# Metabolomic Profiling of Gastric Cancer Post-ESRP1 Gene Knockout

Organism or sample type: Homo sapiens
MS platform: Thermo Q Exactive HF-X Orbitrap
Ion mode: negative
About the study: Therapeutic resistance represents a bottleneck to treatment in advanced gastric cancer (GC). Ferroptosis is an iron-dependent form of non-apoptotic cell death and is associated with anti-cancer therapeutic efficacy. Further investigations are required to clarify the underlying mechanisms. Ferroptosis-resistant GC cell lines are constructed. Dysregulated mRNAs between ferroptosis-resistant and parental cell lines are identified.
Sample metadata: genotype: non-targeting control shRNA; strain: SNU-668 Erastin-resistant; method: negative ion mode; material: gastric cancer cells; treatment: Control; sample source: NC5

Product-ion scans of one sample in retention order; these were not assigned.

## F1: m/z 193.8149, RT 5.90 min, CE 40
```
Peak: 61.9872, Intensity: 6
Peak: 158.8458, Intensity: 10
Peak: 160.8413, Intensity: 100
Peak: 193.8152, Intensity: 4
```

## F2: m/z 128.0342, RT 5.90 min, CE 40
```
Peak: 61.9873, Intensity: 26
Peak: 80.0803, Intensity: 11
Peak: 128.0343, Intensity: 100
```

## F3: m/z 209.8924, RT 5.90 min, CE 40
```
Peak: 61.9872, Intensity: 100
```

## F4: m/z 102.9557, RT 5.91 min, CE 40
```
Peak: 103.0391, Intensity: 100
```

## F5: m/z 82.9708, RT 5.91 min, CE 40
```
Peak: 53.5718, Intensity: 79
Peak: 56.1415, Intensity: 90
Peak: 58.3944, Intensity: 85
Peak: 60.5806, Intensity: 77
Peak: 65.6824, Intensity: 80
Peak: 68.6587, Intensity: 84
Peak: 69.8544, Intensity: 96
Peak: 70.5539, Intensity: 100
Peak: 76.6858, Intensity: 76
Peak: 78.0466, Intensity: 87
```

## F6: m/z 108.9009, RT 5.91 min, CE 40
```
Peak: 108.9007, Intensity: 100
```

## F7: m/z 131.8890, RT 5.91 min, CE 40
```
Peak: 62.7359, Intensity: 4
Peak: 115.9192, Intensity: 9
Peak: 131.8888, Intensity: 100
```

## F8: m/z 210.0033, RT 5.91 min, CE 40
```
Peak: 61.9872, Intensity: 100
```

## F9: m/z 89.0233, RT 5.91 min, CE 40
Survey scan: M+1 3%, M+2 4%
```
Peak: 71.0128, Intensity: 3
Peak: 80.0675, Intensity: 1
Peak: 80.0787, Intensity: 1
Peak: 83.0693, Intensity: 1
Peak: 87.0078, Intensity: 2
Peak: 89.0233, Intensity: 100
```

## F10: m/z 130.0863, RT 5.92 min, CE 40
```
Peak: 51.9323, Intensity: 8
Peak: 61.9871, Intensity: 18
Peak: 102.9885, Intensity: 15
Peak: 130.0867, Intensity: 100
```

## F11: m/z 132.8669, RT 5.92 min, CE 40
```
Peak: 89.0857, Intensity: 3
Peak: 92.0245, Intensity: 11
Peak: 99.9246, Intensity: 4
Peak: 115.9199, Intensity: 5
Peak: 132.8667, Intensity: 100
```

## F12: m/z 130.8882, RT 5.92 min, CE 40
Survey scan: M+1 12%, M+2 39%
```
Peak: 130.0865, Intensity: 4
Peak: 130.8445, Intensity: 1
Peak: 130.8493, Intensity: 1
Peak: 130.8882, Intensity: 100
Peak: 130.9238, Intensity: 2
```

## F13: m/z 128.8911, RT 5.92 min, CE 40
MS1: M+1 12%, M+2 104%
```
Peak: 60.0738, Intensity: 1
Peak: 61.9871, Intensity: 1
Peak: 128.8913, Intensity: 100
```

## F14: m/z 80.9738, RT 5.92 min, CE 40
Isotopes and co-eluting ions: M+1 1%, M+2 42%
```
Peak: 80.9157, Intensity: 100
```

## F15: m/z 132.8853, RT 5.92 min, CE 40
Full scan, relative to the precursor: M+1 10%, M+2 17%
```
Peak: 59.9533, Intensity: 1
Peak: 92.0246, Intensity: 3
Peak: 99.9251, Intensity: 2
Peak: 115.9195, Intensity: 4
Peak: 132.8858, Intensity: 100
```

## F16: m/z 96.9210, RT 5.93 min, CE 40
```
Peak: 68.4233, Intensity: 6
Peak: 78.9580, Intensity: 100
Peak: 87.1750, Intensity: 6
Peak: 96.9203, Intensity: 45
```

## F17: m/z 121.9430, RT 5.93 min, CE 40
```
Peak: 61.9873, Intensity: 100
Peak: 94.0293, Intensity: 6
Peak: 94.9557, Intensity: 18
```

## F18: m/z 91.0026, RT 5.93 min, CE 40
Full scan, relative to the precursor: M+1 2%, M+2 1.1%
```
Peak: 80.2988, Intensity: 100
```

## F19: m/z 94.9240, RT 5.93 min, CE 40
```
Peak: 57.3992, Intensity: 2
Peak: 73.7144, Intensity: 2
Peak: 78.9579, Intensity: 29
Peak: 94.9239, Intensity: 100
```

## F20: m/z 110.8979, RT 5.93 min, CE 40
```
Peak: 68.9947, Intensity: 100
Peak: 110.8978, Intensity: 58
```

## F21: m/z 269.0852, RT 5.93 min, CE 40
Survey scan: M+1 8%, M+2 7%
```
Peak: 61.9873, Intensity: 20
Peak: 92.9265, Intensity: 18
Peak: 94.9237, Intensity: 19
Peak: 152.8830, Intensity: 6
Peak: 155.9102, Intensity: 100
Peak: 155.9873, Intensity: 10
Peak: 156.9099, Intensity: 8
Peak: 205.1234, Intensity: 24
Peak: 215.1461, Intensity: 5
Peak: 269.0841, Intensity: 96
```

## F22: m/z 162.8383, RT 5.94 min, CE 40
```
Peak: 127.8691, Intensity: 1
Peak: 162.8384, Intensity: 100
```

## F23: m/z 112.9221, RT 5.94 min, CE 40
```
Peak: 68.9948, Intensity: 24
Peak: 80.1318, Intensity: 8
Peak: 82.6416, Intensity: 9
Peak: 102.9882, Intensity: 9
Peak: 112.9219, Intensity: 100
```

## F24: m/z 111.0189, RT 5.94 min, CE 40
```
Peak: 68.9947, Intensity: 47
Peak: 111.0192, Intensity: 100
```

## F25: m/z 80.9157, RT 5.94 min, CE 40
```
Peak: 80.9157, Intensity: 100
```

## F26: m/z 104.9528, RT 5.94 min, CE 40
```
Peak: 51.8333, Intensity: 54
Peak: 76.9916, Intensity: 56
Peak: 80.1429, Intensity: 62
Peak: 92.9590, Intensity: 100
```

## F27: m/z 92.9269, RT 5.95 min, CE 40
```
Peak: 64.0479, Intensity: 1
Peak: 92.9269, Intensity: 100
```

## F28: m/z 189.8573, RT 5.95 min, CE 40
```
Peak: 61.9872, Intensity: 16
Peak: 102.9482, Intensity: 4
Peak: 143.8643, Intensity: 100
Peak: 145.8613, Intensity: 11
Peak: 161.8744, Intensity: 13
Peak: 163.8729, Intensity: 2
Peak: 189.8570, Intensity: 11
```

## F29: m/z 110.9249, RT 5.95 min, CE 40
```
Peak: 60.9229, Intensity: 7
Peak: 68.9946, Intensity: 19
Peak: 110.9250, Intensity: 100
```

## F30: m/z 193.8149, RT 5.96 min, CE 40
```
Peak: 61.9874, Intensity: 3
Peak: 158.8459, Intensity: 10
Peak: 160.8413, Intensity: 100
Peak: 193.8151, Intensity: 4
```

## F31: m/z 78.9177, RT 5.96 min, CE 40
```
Peak: 78.8972, Intensity: 1
Peak: 78.9178, Intensity: 100
Peak: 78.9581, Intensity: 9
```

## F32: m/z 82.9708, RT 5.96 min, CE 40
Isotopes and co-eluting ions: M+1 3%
```
Peak: 50.9874, Intensity: 81
Peak: 53.1172, Intensity: 79
Peak: 53.7661, Intensity: 85
Peak: 56.6748, Intensity: 100
Peak: 58.2580, Intensity: 83
Peak: 65.0486, Intensity: 93
Peak: 66.3393, Intensity: 83
Peak: 67.3752, Intensity: 88
Peak: 74.7119, Intensity: 78
Peak: 80.5563, Intensity: 82
```

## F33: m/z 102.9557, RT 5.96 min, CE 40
```
Peak: 64.7751, Intensity: 100
```

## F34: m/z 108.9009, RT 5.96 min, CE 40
```
Peak: 108.9010, Intensity: 100
```

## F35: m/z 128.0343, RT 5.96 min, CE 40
```
Peak: 61.9874, Intensity: 30
Peak: 74.9376, Intensity: 10
Peak: 128.0341, Intensity: 100
```

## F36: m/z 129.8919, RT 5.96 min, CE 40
```
Peak: 61.9873, Intensity: 13
Peak: 129.8920, Intensity: 100
```

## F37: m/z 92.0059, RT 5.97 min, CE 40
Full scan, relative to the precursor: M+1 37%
```
Peak: 58.5565, Intensity: 100
Peak: 79.8941, Intensity: 85
```

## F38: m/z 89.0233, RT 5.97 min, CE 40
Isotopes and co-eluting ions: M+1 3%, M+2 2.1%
```
Peak: 71.0128, Intensity: 3
Peak: 87.0082, Intensity: 2
Peak: 89.0233, Intensity: 100
```

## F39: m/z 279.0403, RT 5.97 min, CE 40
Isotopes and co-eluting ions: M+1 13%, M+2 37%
```
Peak: 69.0337, Intensity: 15
Peak: 71.0492, Intensity: 35
Peak: 74.9607, Intensity: 25
Peak: 121.0286, Intensity: 19
Peak: 131.0235, Intensity: 61
Peak: 133.0205, Intensity: 13
Peak: 137.9439, Intensity: 13
Peak: 165.9387, Intensity: 39
Peak: 221.0814, Intensity: 100
Peak: 279.0408, Intensity: 28
```

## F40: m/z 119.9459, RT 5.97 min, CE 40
```
Peak: 61.9873, Intensity: 100
Peak: 92.9589, Intensity: 6
Peak: 119.9458, Intensity: 5
```

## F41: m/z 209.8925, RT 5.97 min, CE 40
```
Peak: 61.9872, Intensity: 100
```

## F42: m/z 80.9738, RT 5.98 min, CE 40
```
Peak: 66.0792, Intensity: 100
```

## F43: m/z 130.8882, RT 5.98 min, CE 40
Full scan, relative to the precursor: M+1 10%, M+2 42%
```
Peak: 68.0605, Intensity: 1
Peak: 115.9204, Intensity: 1
Peak: 128.1205, Intensity: 1
Peak: 130.8882, Intensity: 100
```

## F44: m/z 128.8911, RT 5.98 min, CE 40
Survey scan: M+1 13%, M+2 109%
```
Peak: 61.9873, Intensity: 2
Peak: 80.0642, Intensity: 1
Peak: 88.0401, Intensity: 1
Peak: 128.8912, Intensity: 100
```

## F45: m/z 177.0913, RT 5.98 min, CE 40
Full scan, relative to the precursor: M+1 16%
```
Peak: 61.9872, Intensity: 100
Peak: 69.0332, Intensity: 50
Peak: 71.0489, Intensity: 54
Peak: 80.9153, Intensity: 17
Peak: 92.9262, Intensity: 43
Peak: 119.9451, Intensity: 40
Peak: 134.0362, Intensity: 22
Peak: 141.8668, Intensity: 73
Peak: 149.0209, Intensity: 26
Peak: 177.0912, Intensity: 19
```

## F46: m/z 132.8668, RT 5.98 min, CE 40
```
Peak: 92.0243, Intensity: 9
Peak: 115.9202, Intensity: 7
Peak: 132.8664, Intensity: 100
```

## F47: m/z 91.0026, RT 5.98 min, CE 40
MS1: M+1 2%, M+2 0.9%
```
Peak: 59.3853, Intensity: 100
Peak: 65.1969, Intensity: 90
Peak: 65.4327, Intensity: 100
```

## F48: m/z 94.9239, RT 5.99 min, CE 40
```
Peak: 78.9579, Intensity: 18
Peak: 79.9565, Intensity: 2
Peak: 80.0612, Intensity: 2
Peak: 94.9239, Intensity: 100
```

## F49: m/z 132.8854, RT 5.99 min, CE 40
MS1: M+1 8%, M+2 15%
```
Peak: 92.0241, Intensity: 5
Peak: 99.9255, Intensity: 2
Peak: 115.9208, Intensity: 2
Peak: 132.8860, Intensity: 100
```

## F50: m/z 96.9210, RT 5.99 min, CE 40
```
Peak: 78.9580, Intensity: 100
Peak: 79.9560, Intensity: 8
Peak: 96.9210, Intensity: 79
```

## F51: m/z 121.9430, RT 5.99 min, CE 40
```
Peak: 61.9872, Intensity: 100
Peak: 74.3739, Intensity: 5
Peak: 80.0567, Intensity: 5
Peak: 94.9562, Intensity: 5
```

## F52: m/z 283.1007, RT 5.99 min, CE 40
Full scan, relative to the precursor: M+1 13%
```
Peak: 61.9871, Intensity: 7
Peak: 92.9268, Intensity: 31
Peak: 94.9236, Intensity: 7
Peak: 128.8908, Intensity: 8
Peak: 130.8880, Intensity: 9
Peak: 150.8862, Intensity: 5
Peak: 155.9885, Intensity: 8
Peak: 167.9366, Intensity: 11
Peak: 219.1389, Intensity: 24
Peak: 283.1007, Intensity: 100
```

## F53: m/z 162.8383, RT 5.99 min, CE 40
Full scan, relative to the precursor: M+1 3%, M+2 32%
```
Peak: 162.8383, Intensity: 100
Peak: 162.8896, Intensity: 1
Peak: 162.9010, Intensity: 1
```

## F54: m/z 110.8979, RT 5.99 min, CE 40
```
Peak: 68.9943, Intensity: 59
Peak: 110.8980, Intensity: 100
```

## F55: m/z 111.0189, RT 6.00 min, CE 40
```
Peak: 68.9944, Intensity: 31
Peak: 111.0203, Intensity: 100
```

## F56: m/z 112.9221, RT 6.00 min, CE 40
```
Peak: 67.1326, Intensity: 15
Peak: 68.9944, Intensity: 41
Peak: 94.9858, Intensity: 13
Peak: 112.9221, Intensity: 100
```

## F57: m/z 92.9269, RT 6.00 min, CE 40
```
Peak: 92.2013, Intensity: 1
Peak: 92.9270, Intensity: 100
```

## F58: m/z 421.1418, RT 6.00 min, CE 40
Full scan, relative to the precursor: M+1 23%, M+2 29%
```
Peak: 128.8912, Intensity: 32
Peak: 130.8872, Intensity: 100
Peak: 217.2223, Intensity: 39
Peak: 303.0986, Intensity: 60
```

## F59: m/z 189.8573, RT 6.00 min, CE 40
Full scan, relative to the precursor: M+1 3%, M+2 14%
```
Peak: 61.9873, Intensity: 15
Peak: 102.9476, Intensity: 3
Peak: 143.8642, Intensity: 100
Peak: 144.8668, Intensity: 2
Peak: 145.8613, Intensity: 13
Peak: 161.8749, Intensity: 14
Peak: 189.8577, Intensity: 11
```

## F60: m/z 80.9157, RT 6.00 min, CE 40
```
Peak: 80.9157, Intensity: 100
Peak: 80.9380, Intensity: 1
```

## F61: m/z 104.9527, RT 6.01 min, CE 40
```
Peak: 59.0765, Intensity: 71
Peak: 76.8467, Intensity: 75
Peak: 80.9097, Intensity: 84
Peak: 92.9586, Intensity: 100
```

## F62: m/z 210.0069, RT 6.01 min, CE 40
```
Peak: 61.9873, Intensity: 100
```

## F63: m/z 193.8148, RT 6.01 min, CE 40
```
Peak: 61.9873, Intensity: 3
Peak: 158.8458, Intensity: 10
Peak: 160.8413, Intensity: 100
Peak: 193.8153, Intensity: 4
```

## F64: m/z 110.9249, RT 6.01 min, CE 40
```
Peak: 68.9943, Intensity: 33
Peak: 110.9245, Intensity: 100
```

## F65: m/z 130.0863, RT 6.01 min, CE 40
```
Peak: 61.9871, Intensity: 20
Peak: 85.0652, Intensity: 10
Peak: 130.0861, Intensity: 100
```

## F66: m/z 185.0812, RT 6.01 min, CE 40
```
Peak: 61.9873, Intensity: 100
Peak: 111.0076, Intensity: 6
```

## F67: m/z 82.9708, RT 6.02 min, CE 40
```
Peak: 50.7055, Intensity: 87
Peak: 54.2618, Intensity: 78
Peak: 54.7310, Intensity: 100
Peak: 56.8555, Intensity: 87
Peak: 57.7810, Intensity: 78
Peak: 58.2077, Intensity: 80
Peak: 58.9260, Intensity: 92
Peak: 61.6401, Intensity: 88
Peak: 64.0734, Intensity: 91
Peak: 66.0209, Intensity: 87
```

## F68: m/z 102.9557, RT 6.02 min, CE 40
```
Peak: 55.0145, Intensity: 97
Peak: 55.9591, Intensity: 91
Peak: 65.8962, Intensity: 96
Peak: 69.0204, Intensity: 100
```

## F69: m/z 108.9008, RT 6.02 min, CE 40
```
Peak: 74.9025, Intensity: 24
Peak: 108.9002, Intensity: 100
```

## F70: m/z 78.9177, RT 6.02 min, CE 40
```
Peak: 78.9178, Intensity: 100
Peak: 78.9579, Intensity: 7
```

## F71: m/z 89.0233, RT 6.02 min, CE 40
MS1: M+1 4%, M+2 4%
```
Peak: 56.8797, Intensity: 1
Peak: 71.0125, Intensity: 2
Peak: 76.4880, Intensity: 1
Peak: 84.5270, Intensity: 1
Peak: 89.0233, Intensity: 100
```

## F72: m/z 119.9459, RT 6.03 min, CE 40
```
Peak: 61.9872, Intensity: 100
```

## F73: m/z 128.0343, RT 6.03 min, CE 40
```
Peak: 61.9873, Intensity: 40
Peak: 65.6114, Intensity: 10
Peak: 128.0345, Intensity: 100
```

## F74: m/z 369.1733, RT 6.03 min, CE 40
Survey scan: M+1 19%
```
Peak: 61.9870, Intensity: 6
Peak: 119.9442, Intensity: 4
Peak: 164.9637, Intensity: 4
Peak: 183.0099, Intensity: 16
Peak: 199.0077, Intensity: 18
Peak: 221.0245, Intensity: 8
Peak: 367.1454, Intensity: 3
Peak: 369.1710, Intensity: 100
```

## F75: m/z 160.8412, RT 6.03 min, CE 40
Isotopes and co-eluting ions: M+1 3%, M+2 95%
```
Peak: 143.8634, Intensity: 1
Peak: 160.8414, Intensity: 100
```

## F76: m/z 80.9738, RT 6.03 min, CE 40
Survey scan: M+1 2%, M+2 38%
```
Peak: 80.9157, Intensity: 100
Peak: 80.9740, Intensity: 1
```

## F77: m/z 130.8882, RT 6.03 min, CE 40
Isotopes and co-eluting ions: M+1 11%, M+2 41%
```
Peak: 80.9282, Intensity: 1
Peak: 115.9197, Intensity: 1
Peak: 130.8883, Intensity: 100
```

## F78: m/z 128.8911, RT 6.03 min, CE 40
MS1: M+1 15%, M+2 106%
```
Peak: 61.9871, Intensity: 2
Peak: 96.9176, Intensity: 1
Peak: 128.8913, Intensity: 100
```

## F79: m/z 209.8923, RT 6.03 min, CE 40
```
Peak: 61.9873, Intensity: 100
```

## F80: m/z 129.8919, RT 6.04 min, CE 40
```
Peak: 61.9871, Intensity: 23
Peak: 88.0392, Intensity: 7
Peak: 129.8916, Intensity: 100
```

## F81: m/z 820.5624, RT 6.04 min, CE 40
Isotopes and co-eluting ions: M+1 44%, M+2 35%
```
Peak: 61.9873, Intensity: 8
Peak: 78.9579, Intensity: 8
Peak: 128.8889, Intensity: 3
Peak: 168.0434, Intensity: 4
Peak: 281.2479, Intensity: 100
Peak: 281.3187, Intensity: 5
Peak: 282.2506, Intensity: 14
Peak: 770.5731, Intensity: 35
Peak: 771.5719, Intensity: 17
```

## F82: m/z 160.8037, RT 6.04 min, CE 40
```
Peak: 61.9869, Intensity: 80
Peak: 143.8636, Intensity: 100
```

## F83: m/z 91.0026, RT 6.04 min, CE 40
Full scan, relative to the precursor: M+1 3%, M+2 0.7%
```
Peak: 60.5491, Intensity: 100
Peak: 67.2754, Intensity: 90
```

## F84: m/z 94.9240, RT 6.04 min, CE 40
```
Peak: 68.4058, Intensity: 1
Peak: 71.7185, Intensity: 1
Peak: 78.9579, Intensity: 14
Peak: 87.5123, Intensity: 1
Peak: 94.9239, Intensity: 100
```

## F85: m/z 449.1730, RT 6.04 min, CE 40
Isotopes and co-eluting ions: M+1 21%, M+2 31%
```
Peak: 147.8654, Intensity: 69
Peak: 160.8403, Intensity: 85
Peak: 164.9536, Intensity: 78
Peak: 174.0875, Intensity: 72
Peak: 253.2189, Intensity: 92
Peak: 303.0640, Intensity: 89
Peak: 303.1298, Intensity: 100
Peak: 356.8094, Intensity: 85
Peak: 402.1902, Intensity: 90
```

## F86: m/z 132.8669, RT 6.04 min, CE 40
```
Peak: 87.8850, Intensity: 3
Peak: 92.0239, Intensity: 7
Peak: 99.9247, Intensity: 4
Peak: 115.9183, Intensity: 9
Peak: 132.8658, Intensity: 100
```

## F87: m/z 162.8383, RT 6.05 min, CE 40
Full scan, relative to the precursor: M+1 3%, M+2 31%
```
Peak: 61.9874, Intensity: 1
Peak: 162.8384, Intensity: 100
```

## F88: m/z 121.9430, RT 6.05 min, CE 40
```
Peak: 55.4946, Intensity: 3
Peak: 56.9904, Intensity: 3
Peak: 57.6490, Intensity: 3
Peak: 61.9872, Intensity: 100
```

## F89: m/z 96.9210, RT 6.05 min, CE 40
```
Peak: 58.8657, Intensity: 7
Peak: 67.3085, Intensity: 6
Peak: 68.4954, Intensity: 6
Peak: 78.9579, Intensity: 90
Peak: 96.9210, Intensity: 100
```

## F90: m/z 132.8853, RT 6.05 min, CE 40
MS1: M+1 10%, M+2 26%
```
Peak: 75.0117, Intensity: 2
Peak: 92.0237, Intensity: 5
Peak: 107.0350, Intensity: 3
Peak: 115.9194, Intensity: 9
Peak: 132.8855, Intensity: 100
```

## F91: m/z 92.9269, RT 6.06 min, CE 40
```
Peak: 92.9269, Intensity: 100
```

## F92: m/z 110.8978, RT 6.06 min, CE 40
```
Peak: 68.9947, Intensity: 95
Peak: 110.8986, Intensity: 100
```

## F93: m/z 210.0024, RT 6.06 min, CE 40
```
Peak: 61.9872, Intensity: 100
```

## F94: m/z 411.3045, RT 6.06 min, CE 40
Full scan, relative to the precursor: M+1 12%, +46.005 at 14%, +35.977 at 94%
```
Peak: 183.0102, Intensity: 1
Peak: 290.2259, Intensity: 2
Peak: 291.2287, Intensity: 1
Peak: 346.2801, Intensity: 2
Peak: 347.2873, Intensity: 3
Peak: 348.2948, Intensity: 1
Peak: 353.1773, Intensity: 4
Peak: 366.3068, Intensity: 1
Peak: 367.3152, Intensity: 1
Peak: 411.3048, Intensity: 100
```

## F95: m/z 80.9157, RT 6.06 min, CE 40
```
Peak: 80.9157, Intensity: 100
```

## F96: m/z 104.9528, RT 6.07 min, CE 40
```
Peak: 56.3150, Intensity: 100
Peak: 56.5714, Intensity: 95
Peak: 101.8492, Intensity: 96
```

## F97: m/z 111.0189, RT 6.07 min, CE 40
```
Peak: 68.9949, Intensity: 48
Peak: 111.0188, Intensity: 100
```

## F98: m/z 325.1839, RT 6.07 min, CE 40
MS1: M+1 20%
```
Peak: 62.9631, Intensity: 4
Peak: 92.9268, Intensity: 13
Peak: 94.9240, Intensity: 3
Peak: 183.0110, Intensity: 48
Peak: 184.0168, Intensity: 9
Peak: 208.8433, Intensity: 3
Peak: 213.8660, Intensity: 7
Peak: 303.0746, Intensity: 6
Peak: 325.1877, Intensity: 100
```

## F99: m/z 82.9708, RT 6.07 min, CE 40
```
Peak: 51.9853, Intensity: 78
Peak: 56.5077, Intensity: 82
Peak: 57.4382, Intensity: 79
Peak: 60.1011, Intensity: 96
Peak: 71.2353, Intensity: 81
Peak: 72.4675, Intensity: 78
Peak: 75.4946, Intensity: 100
Peak: 76.0249, Intensity: 82
Peak: 76.5613, Intensity: 79
Peak: 77.7305, Intensity: 79
```

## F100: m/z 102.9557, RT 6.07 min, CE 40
```
Peak: 55.2870, Intensity: 100
```
